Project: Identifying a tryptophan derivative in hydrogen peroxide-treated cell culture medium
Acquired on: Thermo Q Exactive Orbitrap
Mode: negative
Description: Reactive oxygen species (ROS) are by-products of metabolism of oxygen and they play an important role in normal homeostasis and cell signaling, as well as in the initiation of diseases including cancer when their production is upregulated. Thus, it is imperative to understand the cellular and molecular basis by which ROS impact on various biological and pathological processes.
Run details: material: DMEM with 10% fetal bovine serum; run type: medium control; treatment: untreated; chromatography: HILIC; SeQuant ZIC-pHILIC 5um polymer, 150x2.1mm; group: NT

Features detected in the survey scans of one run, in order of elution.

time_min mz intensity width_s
15.97 175.0619 5.1e4 18
15.97 171.0669 4.9e4 26
15.97 123.0553 4.9e4 39
15.97 118.0400 4.0e4 32
15.97 177.0775 3.7e4 28
15.97 162.0664 3.6e4 31
15.97 121.0397 3.4e4 60
15.97 189.0776 3.4e4 29
15.97 138.0663 3.3e4 35
15.97 160.0507 3.2e4 18
15.97 172.0622 3.0e4 29
15.97 111.0553 2.8e4 62
15.97 190.0728 2.7e4 39
15.97 116.0244 2.7e4 18
15.97 116.9819 2.6e4 24
15.97 144.0558 2.5e4 29
15.97 216.0887 2.5e4 18
15.97 161.0461 2.4e4 14
15.97 198.0780 2.4e4 28
16.02 240.8706 2.7e4 13
16.04 92.0244 1.2e5 56
16.04 163.0617 1.2e5 31
16.04 91.0290 1.1e5 25
16.04 122.0349 1.0e5 35
16.04 136.0506 8.4e4 31
16.04 133.0510 7.6e4 31
16.04 110.0349 6.7e4 19
16.04 108.0193 6.3e4 17
16.04 82.0400 5.9e4 47
16.04 124.0506 5.3e4 50
16.04 94.9625 4.9e4 29
16.04 149.0460 4.8e4 31
16.04 68.0130 4.3e4 15
16.04 147.0667 4.1e4 31
16.04 90.0087 4.1e4 18
16.04 95.0240 3.8e4 31
16.04 171.0671 3.0e4 8
16.04 202.0729 2.6e4 35
16.04 187.0620 2.6e4 14
16.20 145.0511 5.2e4 17
16.25 208.9341 1.0e5 191
16.25 114.9353 1.0e5 8
16.32 174.9540 5.6e4 56
16.32 210.9312 4.0e4 191
16.39 238.9007 2.3e4 113
16.48 93.0178 4.4e4 11
16.55 272.8834 7.2e4 83
16.64 176.9413 3.8e4 229
16.64 91.0290 3.5e4 6
16.71 195.9053 6.2e4 83
16.78 91.0290 4.3e4 15
16.80 91.0389 9.6e4 72
16.85 216.9186 3.6e4 58
16.87 93.0179 4.9e4 19
16.94 117.9276 3.8e4 81
16.96 209.0087 1.5e5 11
16.96 192.9190 4.3e4 232
17.01 107.0352 1.6e5 14
17.01 91.0290 3.1e4 17
17.03 224.9156 3.2e4 227
17.15 93.0179 5.0e4 15
17.15 310.9023 3.0e4 179
17.22 91.0389 9.5e4 11
17.22 94.9961 5.2e4 35
17.27 94.9918 1.8e5 142
17.27 174.9541 7.9e4 49
17.31 93.0179 5.9e4 33
17.34 131.0816 2.3e5 26
17.34 305.0481 2.4e4 25
17.38 94.9966 5.1e4 11
17.38 91.0290 3.0e4 14
17.52 94.9627 5.1e4 22
17.64 92.0243 5.7e4 47
17.64 91.0290 4.5e4 15
17.64 122.0349 3.7e4 12
17.64 131.0353 3.5e4 14
17.66 121.0509 2.7e4 15
17.71 163.0617 4.4e4 15
17.71 136.0507 3.5e4 22
17.71 133.0510 2.6e4 15
17.73 107.0352 1.7e5 15
17.73 132.0557 5.2e4 15
17.73 145.0511 4.5e4 14
17.73 148.0507 3.2e4 15
17.75 91.0390 9.9e4 32
17.77 94.9966 4.9e4 11
17.80 94.9918 2.1e5 29
17.80 117.0186 5.4e4 12
17.84 114.9352 1.0e5 100
17.87 91.0290 4.3e4 17
17.87 132.8668 4.0e4 20
17.87 145.0511 3.8e4 10
17.89 91.0389 9.7e4 10
17.91 94.9961 5.1e4 12
17.94 93.0178 5.6e4 12
18.05 114.9352 1.0e5 22
18.15 117.9276 6.6e4 21
18.15 192.9107 2.7e4 11
18.17 272.8834 9.4e4 19
18.17 195.9052 8.9e4 19
18.19 94.9630 5.0e4 25
18.19 262.9075 3.0e4 112
18.21 92.0243 4.8e4 15
18.21 91.0290 3.0e4 10
18.26 74.9927 2.2e5 219
18.26 246.9298 2.4e4 157
18.31 94.9965 5.1e4 26
18.40 91.0290 3.4e4 11
18.42 131.0353 3.9e4 11
18.42 122.0350 3.6e4 14
18.42 163.0618 3.4e4 13
18.42 121.0510 2.4e4 13
18.44 107.0352 1.7e5 11
18.44 132.0557 4.2e4 14
18.44 145.0511 3.5e4 11
18.44 148.0507 3.1e4 11
18.47 92.0243 6.0e4 86
18.49 114.9320 9.8e4 11
18.52 91.0290 3.4e4 13
18.68 94.9625 5.5e4 21
18.68 91.0054 2.3e4 40
18.73 233.9240 2.4e4 324
18.80 114.9352 1.1e5 198
18.87 93.0178 6.6e4 36
18.87 91.0049 2.3e4 26
18.89 91.0389 1.1e5 76
18.89 145.1286 2.4e4 24
18.91 174.9540 9.4e4 35
18.91 285.0382 3.4e4 33
18.91 251.0624 2.9e4 27
18.93 203.0882 7.4e4 29
18.93 265.0571 4.8e4 27
18.93 229.0802 4.8e4 29
18.93 243.0810 2.9e4 29
18.93 265.0480 2.4e4 21
18.95 319.0635 2.0e5 24
18.95 94.9966 5.4e4 17
18.95 313.1859 5.3e4 27
18.95 94.9630 5.2e4 8
18.95 327.0778 2.9e4 21
18.98 185.0900 1.2e5 28
18.98 146.9649 1.0e5 27
18.98 219.0659 7.1e4 28
19.02 212.8343 2.7e4 64
19.02 230.0755 2.3e4 28
19.04 94.9625 5.5e4 17
19.04 91.0054 2.4e4 17
19.06 155.9460 2.4e4 332
19.08 98.9657 7.2e4 66
19.11 236.9529 2.9e4 375
19.13 107.9331 7.7e4 598
19.15 173.9567 1.4e5 421
19.17 232.9244 1.4e5 396
19.17 93.0178 6.3e4 12
19.19 98.9657 6.6e4 86
19.22 174.9540 9.5e4 24
19.29 93.0179 5.6e4 10
19.29 94.9961 5.4e4 21
19.31 313.9311 1.2e5 361
19.40 105.9349 1.7e5 347
19.43 194.9392 4.2e4 56
19.52 91.0389 1.2e5 29
19.52 93.0178 5.6e4 18
19.63 122.0349 3.8e4 18
19.63 91.0290 3.2e4 14
19.77 93.0178 5.2e4 8
19.77 91.0290 3.0e4 9
19.81 94.9959 3.5e4 7
19.81 91.0054 2.4e4 40
19.86 91.0389 1.2e5 9
19.88 174.9540 9.0e4 72
19.88 91.0366 2.4e4 49
19.90 173.1447 2.5e4 21
19.92 91.0290 3.8e4 8
19.92 213.0839 3.3e4 28
19.95 146.9650 6.1e4 38
19.95 93.0178 5.3e4 11
19.97 195.0857 2.0e5 26
19.97 91.0389 1.2e5 12
19.97 205.0941 8.6e4 32
19.97 235.0786 5.3e4 30
19.97 178.0591 3.8e4 26
19.97 156.0770 3.1e4 22
19.99 138.0925 1.2e5 25
19.99 229.0617 4.2e4 28
19.99 110.0349 3.7e4 33
20.01 107.0352 2.0e5 23
20.01 109.0396 1.4e5 44
20.01 92.0243 7.7e4 75
20.01 163.0617 6.6e4 14
20.01 148.0507 6.1e4 30
20.01 136.0506 5.8e4 28
20.01 131.0353 4.7e4 5
20.01 120.0557 3.8e4 29
20.01 174.1007 3.0e4 29
20.01 130.0400 2.5e4 6
20.01 149.0460 2.3e4 28
20.01 157.0512 2.3e4 18
20.03 182.1086 5.0e4 28
20.05 94.9961 5.4e4 47
20.08 93.0178 6.0e4 9
20.14 83.0240 1.4e5 106
20.14 122.0349 6.8e4 28
20.14 91.0290 6.1e4 12
20.14 133.0510 4.1e4 12
20.14 124.0506 3.7e4 82
20.14 108.0192 3.3e4 26
20.14 68.0130 3.1e4 25
20.14 121.0397 2.4e4 75
20.16 91.0389 1.2e5 7
20.27 94.9624 5.1e4 9
20.29 194.9392 3.9e4 17
20.38 91.0389 1.2e5 13
20.45 194.9392 4.1e4 40
20.50 91.0389 1.1e5 11
20.52 93.0179 5.2e4 22
20.54 91.0290 4.9e4 8
20.54 121.0509 3.2e4 15
20.54 95.0240 2.4e4 29
20.59 132.0557 7.0e4 14
20.59 145.0511 5.7e4 12
20.59 131.0353 4.1e4 12
20.59 134.0350 2.6e4 14
20.59 150.0664 2.4e4 14
20.59 105.0447 2.4e4 68
20.84 91.0389 1.2e5 14
20.91 152.9702 2.9e4 254
20.93 93.0178 5.7e4 15
20.96 94.9966 4.7e4 15
20.96 168.9479 2.6e4 264
21.07 98.9657 6.1e4 89
21.10 174.9541 6.7e4 66
21.12 92.0243 3.9e4 11
21.19 105.9348 1.6e5 170
21.19 194.9392 4.1e4 17
21.28 92.0243 5.2e4 11
21.28 91.0290 3.2e4 10
21.38 407.9023 2.6e4 158
21.42 107.0352 1.3e5 18
21.42 92.0243 6.5e4 22
21.42 122.0349 4.3e4 18
21.42 194.9392 3.9e4 12
21.42 145.0511 3.6e4 18
21.42 91.0290 3.2e4 8
21.42 136.0506 3.0e4 18
21.42 121.0509 2.5e4 32
21.42 108.0192 2.4e4 8
21.44 109.0396 7.3e4 37
21.44 148.0507 2.8e4 32
21.49 93.0178 5.4e4 22
21.58 94.9632 4.4e4 12
21.61 132.0557 3.7e4 26
21.61 194.9392 3.5e4 10
21.61 163.0617 2.9e4 34
21.63 122.0349 3.0e4 12
21.63 91.0289 2.9e4 10
21.72 328.9252 8.3e4 204
21.72 194.9392 3.8e4 35
21.81 91.0290 2.5e4 12
21.93 93.0178 5.6e4 15
21.93 134.9600 3.5e4 502
22.02 188.9537 2.5e4 195
22.04 148.9609 4.5e4 263
22.11 94.9966 4.6e4 21
22.25 93.0178 5.6e4 18
22.30 94.9629 4.6e4 25
22.30 76.9902 3.2e4 551
22.34 174.9541 5.8e4 64
22.39 93.0178 5.6e4 6
22.41 92.0243 4.9e4 47
22.48 250.9476 8.7e4 237
22.51 406.9027 1.1e5 213
22.53 194.9392 3.7e4 12
22.53 91.0054 2.3e4 37
22.55 92.0243 4.5e4 6
22.62 132.8668 3.5e4 214
22.69 93.0178 5.5e4 17
22.78 93.0178 5.7e4 10
22.78 314.8858 3.6e4 180
22.87 94.9961 5.0e4 39
22.94 98.9657 6.0e4 73
22.94 92.0243 4.7e4 26
22.96 93.0178 6.0e4 21
23.01 194.9392 3.8e4 15
23.03 94.9966 4.6e4 12
23.03 91.0289 2.7e4 10
23.03 75.9935 2.7e4 489
23.06 107.0352 9.8e4 12
23.06 83.0240 9.6e4 104
23.06 92.0243 5.8e4 15
23.06 136.0506 3.3e4 7
23.06 122.0349 3.0e4 24
23.06 163.0617 2.5e4 6
23.06 145.0511 2.4e4 15
23.08 154.9589 5.4e4 235
23.10 254.9190 4.5e4 223
23.10 94.9624 4.4e4 23
23.22 172.9695 1.7e5 243
23.22 94.9631 4.6e4 50
23.24 94.9966 4.6e4 28
23.31 93.0178 5.7e4 8
23.45 74.9927 2.3e5 351
23.50 118.0080 5.6e4 242
23.57 98.9657 5.0e4 32
23.57 92.0243 4.6e4 29
23.59 94.9625 4.1e4 22
23.59 91.0050 2.3e4 40
23.80 156.9075 2.3e5 25
23.80 160.9091 7.8e4 25
23.80 93.0178 6.2e4 22
23.80 200.8976 2.9e4 18
23.82 98.9657 5.4e4 19
23.82 121.9393 2.6e4 23
24.03 146.9650 2.5e5 53
24.03 94.9967 3.5e4 10
24.05 116.9585 5.5e4 560
24.07 83.0240 8.8e4 49
24.12 120.9712 1.9e5 176
24.12 178.9746 4.6e4 12
24.15 180.9573 1.4e5 67
24.15 194.9517 5.0e4 90
24.15 91.0364 2.7e4 11
24.18 105.9348 1.7e5 91
24.18 140.9646 1.3e5 62
24.18 134.9845 8.0e4 14
24.18 101.9797 6.9e4 16
24.18 98.9657 5.6e4 13
24.18 160.9639 5.4e4 10
24.18 94.9625 4.2e4 15
24.20 222.9145 1.9e5 16
24.20 158.9337 1.2e5 19
24.20 224.9060 9.5e4 26
24.20 204.9126 7.9e4 13
24.20 196.9350 6.6e4 7
24.20 115.0754 6.5e4 203
24.20 94.9963 4.5e4 11
24.20 264.9081 4.0e4 5
24.20 226.9362 3.2e4 7
24.20 182.9548 2.9e4 7
24.20 74.9608 2.5e4 7
24.20 97.0396 2.4e4 16
24.23 200.9567 2.0e5 13
24.23 180.9573 1.7e5 15
24.23 328.8793 1.5e5 11
24.23 262.9074 1.4e5 19
24.23 158.9432 9.4e4 17
24.23 238.9125 8.3e4 16
24.23 292.9083 7.1e4 9
24.23 394.8510 5.7e4 9
24.23 286.9224 5.0e4 9
24.23 418.8661 4.1e4 7
24.27 246.9296 1.4e5 15
24.27 250.9203 1.0e5 23
24.27 264.8987 7.6e4 19
24.27 244.9054 6.4e4 9
24.30 107.0352 2.2e5 10
24.30 303.9027 1.8e5 25
24.30 109.0396 1.0e5 12
24.30 122.0349 9.4e4 10
24.30 92.0243 8.0e4 39
24.30 224.9155 7.5e4 13
24.30 145.0510 6.8e4 10
24.30 434.8438 6.8e4 10
24.30 258.9091 6.2e4 14
24.34 166.9168 1.8e5 51
24.34 100.5642 5.8e4 12
24.37 168.9607 2.4e5 51
24.37 74.2685 1.9e5 17
24.37 84.9896 1.8e5 49
24.37 166.9180 1.8e5 41
24.37 91.0389 1.7e5 221
24.37 208.9536 1.3e5 35
24.37 85.4530 1.2e5 8
24.37 399.8705 1.1e5 43
24.37 279.3450 1.1e5 6
24.37 385.8657 8.1e4 15
24.37 556.2382 6.4e4 15
24.37 80.0237 6.1e4 8
24.37 495.6654 5.4e4 10
24.37 470.8378 5.3e4 12
24.40 334.7873 2.5e5 36
24.40 150.9615 2.0e5 40
24.40 505.3619 1.8e5 31
24.40 144.9434 1.4e5 17
24.40 180.9254 1.2e5 19
24.40 311.8914 1.0e5 16
24.40 201.3348 1.0e5 40
24.40 379.8741 9.9e4 15
24.40 71.5411 9.6e4 12
24.40 384.8761 8.7e4 44
24.40 332.9012 8.7e4 22
24.40 695.3090 7.4e4 28
24.40 138.4239 7.3e4 43
24.44 441.8900 2.1e5 39
24.44 800.7729 2.1e5 33
24.44 347.7702 2.0e5 19
24.44 314.9130 1.8e5 13
24.44 622.3175 1.3e5 31
24.44 356.8852 1.3e5 23
24.44 684.3179 1.2e5 16
